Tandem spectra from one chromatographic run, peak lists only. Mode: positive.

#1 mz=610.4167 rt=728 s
strong (>30%): 610.4155 479.2760 396.2479 255.2307 138.0627 524.3708 588.3939 608.4108 366.3688 551.6366
medium (5-30%): 307.3123 607.6138 287.1737 199.1080 480.2756 529.1110 311.3047 375.0875

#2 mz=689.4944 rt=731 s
strong (>30%): 689.4960
medium (5-30%): 551.4989 577.3684 578.3750 262.2523 505.3376 465.2469 550.4794 619.5340 99.0425 620.4502 282.3267 579.3771 479.4213 258.1544 261.2424 466.2510 239.0577

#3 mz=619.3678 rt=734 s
strong (>30%): 619.3629 540.0018 393.9690 477.9904 617.4677 558.0099
medium (5-30%): 455.9867 412.0080 242.2842 227.2035 473.4469 191.1832 105.9852 274.9309 574.3557 135.0038 266.2853 191.0296

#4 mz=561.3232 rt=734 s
strong (>30%): 561.3250 559.3783 559.5150
medium (5-30%): 371.1765 558.4832 231.9624 479.2474 559.7858 282.2834 519.3442 123.0399 222.1798 265.1868 537.3721 558.4321 544.5399 267.2755 281.2857

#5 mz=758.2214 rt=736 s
strong (>30%): 299.0648 184.0729 415.0384 360.0302 355.0695 300.0609 503.1057 239.0945 356.0681
medium (5-30%): 361.0305 147.0697 149.0436 223.0657 281.0492 369.1178 417.0286 226.9491 431.0890

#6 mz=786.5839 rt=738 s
strong (>30%): 786.5881 184.0738
medium (5-30%): 784.5939 146.9809 619.5271 117.0876 261.1753 203.1271 197.1165 337.1609 339.1128 336.1524 87.0442 325.3130 164.9050 353.1694 371.1636 506.3082

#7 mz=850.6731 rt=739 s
strong (>30%): 850.6746
medium (5-30%): 115.0745 87.0456 767.8890 229.1678 99.0783 273.2202 462.9957 846.6548 328.0908 848.6604 146.0922 676.4335 206.1370 256.2358 643.4677 177.1238 310.1491

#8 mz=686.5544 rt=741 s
strong (>30%): 241.0712
medium (5-30%): 577.3627 239.0536 169.0502 223.0545 221.0440 151.0769 619.5280 578.3754 195.0653 149.0573 106.0753 297.1351 315.1450 259.0847 403.2509 683.4261 683.5233

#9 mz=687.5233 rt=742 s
strong (>30%): 577.3734 685.4368 241.0729 221.0430 242.0777 239.0543 465.2466 169.0496 151.0712 315.1454 620.5313 150.0663
medium (5-30%): 619.5306 223.0568 578.3768 109.1001 197.1244 684.5668

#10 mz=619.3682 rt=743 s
strong (>30%): 619.3657 540.0133
medium (5-30%): 393.9722 477.9915 135.1173 617.5112 558.0250 475.9925 567.3254 295.9963 289.9435 511.2514 232.9388 155.0679 616.5778 292.9740 351.9593 456.4621

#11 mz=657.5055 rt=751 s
strong (>30%): 657.5047 317.2081
medium (5-30%): 590.5166 546.3735 406.3262 255.1481 183.2039 603.9248 265.2773 226.9398 384.8011 115.0572 373.2327 433.2935 548.0242 249.1979 481.2990 636.5915

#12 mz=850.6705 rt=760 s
strong (>30%): 850.6699
medium (5-30%): 846.6218 226.9479 415.0268 457.2801 157.1211 253.1671 185.1324 178.1245 214.1698 554.2019 353.2993 247.1292 470.3153 87.0416 613.4813 311.1464 783.0031

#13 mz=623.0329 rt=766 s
strong (>30%): 623.0327 369.3120 351.3026 115.0854 620.3819 537.3903 619.3680
medium (5-30%): 371.3307 237.2316 540.0076 225.9650 203.1367 334.6982 620.4346 219.2122 538.4109 369.3853 228.9029

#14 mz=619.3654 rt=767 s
strong (>30%): 619.3683 540.0097 476.0099 537.3936 558.0098 616.5818
medium (5-30%): 577.3300 367.3823 514.2476 393.9627 113.0956 573.3712 617.4896 255.1709 107.9963 536.8770 520.9407 125.9924

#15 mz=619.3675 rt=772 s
strong (>30%): 619.3645 540.0048 616.5826 475.9947 617.5928 560.4948
medium (5-30%): 615.5963 101.0587 121.0897 579.3448 277.1900 291.9602 574.3509 537.3849 617.4164 573.3668 617.4839 121.1072

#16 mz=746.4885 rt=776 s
strong (>30%): 607.3900 551.3284 663.4493 495.2677 608.3885
medium (5-30%): 184.0791 203.1345 675.5974 552.3311 87.0557 175.1366 664.4479 685.4158 665.4564 686.4380 83.0593 210.0848 186.1156

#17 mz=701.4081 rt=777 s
strong (>30%): 701.4100 184.0712
medium (5-30%): 685.4342 190.1245 698.9596 101.0985 117.0895 322.1614 131.0693 279.1723 685.5143 663.4586 304.1491 603.5338 175.1315 155.0080 301.2647 500.4782

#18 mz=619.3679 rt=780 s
strong (>30%): 619.3675 540.0173 573.3596 87.0471
medium (5-30%): 467.3498 353.9498 477.0037 541.0562 460.2989 331.9571 558.0022 582.0167 393.9742 415.9709 384.4147 571.1292 409.1475 498.9759

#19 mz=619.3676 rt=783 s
strong (>30%): 619.3705 477.9849 540.0106 558.0131 331.9528 264.2686 573.3747 475.9868 308.9668 413.9718 490.3167 137.0674 349.9680 354.0107 456.0539 481.1560 311.2947 350.3474

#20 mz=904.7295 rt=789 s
strong (>30%): 242.2857 247.1671
medium (5-30%): 243.2838 607.3928 663.4524 241.1781 551.3234 664.4590 124.0866 243.1201 904.7364 243.0798 246.2460 248.1674 240.2235 763.4954 244.1719 466.1061

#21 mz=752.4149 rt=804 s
strong (>30%): 231.0790 474.1665 244.0906 359.1371 248.1068
medium (5-30%): 229.1221 457.1451 587.2516 361.1379 622.0208 232.0773 168.0674 634.8123 700.3310 360.1425 659.7083 233.0959 571.2156

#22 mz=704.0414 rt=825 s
strong (>30%): 644.0090
medium (5-30%): 622.0412 535.4215 335.9608 497.3129 201.0932 491.4522 370.9221 435.8753 616.3640 665.0904 597.9216 532.9222 294.9363 498.9988 303.9761 311.9820 576.8975

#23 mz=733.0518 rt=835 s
strong (>30%): 644.0120
medium (5-30%): 645.0202 429.8824 622.0306 115.0593 393.1438 467.3289 599.0739 594.7855 223.0517 115.0337 358.1060 430.8722 581.2646 661.7417 658.1467 625.8390 638.7650

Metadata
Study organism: Homo sapiens
Instrument: maXis
Preparation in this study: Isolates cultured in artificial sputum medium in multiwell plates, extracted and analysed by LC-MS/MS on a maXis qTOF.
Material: culture
Medium: artificial sputum medium
Project: CF Strains ASM Media
Repository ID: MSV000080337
